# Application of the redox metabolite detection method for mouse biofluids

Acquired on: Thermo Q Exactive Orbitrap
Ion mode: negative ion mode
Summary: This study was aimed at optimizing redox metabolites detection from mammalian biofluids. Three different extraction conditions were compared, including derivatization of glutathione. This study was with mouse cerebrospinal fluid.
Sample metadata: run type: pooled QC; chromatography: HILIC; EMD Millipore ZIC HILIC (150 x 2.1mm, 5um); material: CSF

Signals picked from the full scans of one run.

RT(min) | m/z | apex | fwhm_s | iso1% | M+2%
2.57 | 148.999 | 4.2e4 | 15 | - | -
2.57 | 180.034 | 4.1e4 | 14 | - | -
2.57 | 338.995 | 3.7e4 | 9 | 33 | -
2.59 | 606.974 | 1.1e5 | 13 | - | -
2.59 | 403.963 | 9.9e4 | 13 | 18 | -
2.59 | 413.942 | 3.7e5 | 16 | 18 | 13
2.59 | 178.983 | 1.2e5 | 24 | - | -
2.59 | 148.988 | 6.4e4 | 18 | - | -
2.59 | 607.967 | 5.7e4 | 14 | 40 | -
2.59 | 410.961 | 5.0e4 | 14 | - | -
2.59 | 426.955 | 4.0e4 | 12 | - | -
2.59 | 443.956 | 3.9e4 | 14 | - | -
2.61 | 306.019 | 8.2e4 | 13 | - | -
2.62 | 138.020 | 5.5e5 | 21 | - | -
2.62 | 605.971 | 4.4e5 | 14 | - | -
2.62 | 290.990 | 3.7e5 | 12 | 13 | 9
2.62 | 183.995 | 2.3e5 | 15 | - | -
2.62 | 171.012 | 1.5e5 | 14 | - | -
2.62 | 764.974 | 7.0e4 | 9 | 34 | -
2.62 | 136.017 | 6.0e4 | 11 | - | -
2.62 | 627.954 | 5.2e4 | 14 | 30 | -
2.62 | 518.959 | 4.2e4 | 12 | - | -
2.62 | 276.044 | 4.2e4 | 11 | - | -
2.62 | 236.048 | 3.8e4 | 12 | - | -
2.64 | 337.991 | 2.4e5 | 14 | - | -
2.64 | 183.984 | 5.5e4 | 15 | - | -
2.64 | 169.087 | 4.4e4 | 44 | - | -
2.64 | 139.051 | 4.2e4 | 17 | - | -
2.64 | 152.043 | 3.8e4 | 12 | - | -
2.64 | 381.956 | 3.5e4 | 11 | - | -
2.69 | 149.000 | 2.0e5 | 11 | - | -
2.69 | 298.943 | 1.2e5 | 4 | - | -
2.69 | 306.965 | 7.5e4 | 39 | - | -
2.69 | 394.966 | 6.6e4 | 3 | - | -
2.69 | 178.978 | 5.3e4 | 9 | - | -
2.69 | 86.000 | 5.3e4 | 92 | - | -
2.69 | 152.983 | 4.2e4 | 14 | - | -
2.69 | 93.019 | 3.9e4 | 11 | - | -
2.69 | 561.971 | 3.8e4 | 12 | 39 | -
2.69 | 121.998 | 3.4e4 | 9 | - | -
2.71 | 275.041 | 3.0e5 | 14 | - | -
2.72 | 101.024 | 3.8e5 | 11 | - | -
2.72 | 245.030 | 3.4e5 | 14 | 15 | -
2.72 | 136.994 | 2.6e5 | 75 | - | -
2.72 | 307.960 | 1.7e5 | 35 | - | -
2.72 | 284.957 | 1.2e5 | 44 | - | -
2.72 | 324.949 | 6.6e4 | 35 | - | -
2.74 | 337.980 | 9.6e4 | 15 | - | -
2.74 | 261.937 | 2.5e5 | 14 | - | -
2.74 | 178.984 | 1.7e5 | 8 | - | -
2.74 | 256.046 | 1.6e5 | 14 | - | -
2.74 | 179.000 | 1.1e5 | 20 | - | -
2.74 | 126.976 | 4.7e4 | 21 | - | -
2.74 | 116.080 | 3.9e4 | 11 | - | -
2.74 | 169.984 | 3.8e4 | 8 | - | -
2.77 | 96.977 | 1.3e5 | 96 | - | -
2.77 | 148.988 | 9.4e4 | 18 | - | -
2.77 | 131.071 | 6.9e4 | 23 | - | -
2.77 | 139.994 | 4.6e4 | 12 | - | -
2.79 | 171.999 | 3.7e5 | 15 | 9 | -
2.79 | 149.000 | 1.0e5 | 14 | - | -
2.79 | 74.991 | 8.9e4 | 175 | - | -
2.79 | 305.212 | 3.9e4 | 61 | - | -
2.82 | 384.963 | 1.2e5 | 15 | - | -
2.82 | 170.009 | 7.3e4 | 14 | - | -
2.82 | 218.985 | 6.2e4 | 45 | - | -
2.82 | 214.036 | 4.6e4 | 17 | - | -
2.82 | 154.963 | 4.4e4 | 9 | - | -
2.82 | 128.009 | 3.7e4 | 9 | - | -
2.84 | 397.948 | 5.2e5 | 20 | - | -
2.84 | 305.052 | 6.2e4 | 16 | - | -
2.84 | 125.036 | 3.5e5 | 12 | - | -
2.84 | 83.014 | 1.5e5 | 12 | - | -
2.84 | 126.012 | 1.1e5 | 15 | - | -
2.84 | 171.005 | 9.2e4 | 15 | - | -
2.84 | 399.943 | 6.8e4 | 18 | - | -
2.84 | 470.949 | 5.2e4 | 18 | - | -
2.84 | 574.919 | 3.6e4 | 6 | - | -
2.84 | 149.097 | 3.6e4 | 35 | - | -
2.87 | 115.040 | 2.4e5 | 21 | - | -
2.87 | 310.003 | 7.0e4 | 8 | - | -
2.87 | 204.052 | 6.3e4 | 15 | - | -
2.87 | 228.932 | 5.4e4 | 14 | - | -
2.87 | 199.961 | 3.8e4 | 15 | - | -
2.89 | 101.061 | 2.5e5 | 147 | - | -
2.89 | 98.001 | 1.2e5 | 15 | - | -
2.89 | 93.019 | 3.8e4 | 8 | - | -
2.89 | 153.067 | 3.5e4 | 18 | - | -
2.92 | 150.990 | 5.3e5 | 57 | - | -
2.92 | 179.000 | 1.6e5 | 27 | - | -
2.92 | 179.992 | 1.4e5 | 65 | - | -
2.92 | 442.933 | 1.3e5 | 12 | 16 | -
2.92 | 262.974 | 1.1e5 | 42 | - | -
2.92 | 398.952 | 8.1e4 | 18 | - | -
2.92 | 165.993 | 7.7e4 | 62 | - | -
2.92 | 148.989 | 7.7e4 | 9 | - | -
2.92 | 244.946 | 5.1e4 | 12 | - | -
2.92 | 186.041 | 4.4e4 | 24 | - | -
2.92 | 99.045 | 3.8e4 | 29 | - | -
2.92 | 224.986 | 3.6e4 | 20 | - | -
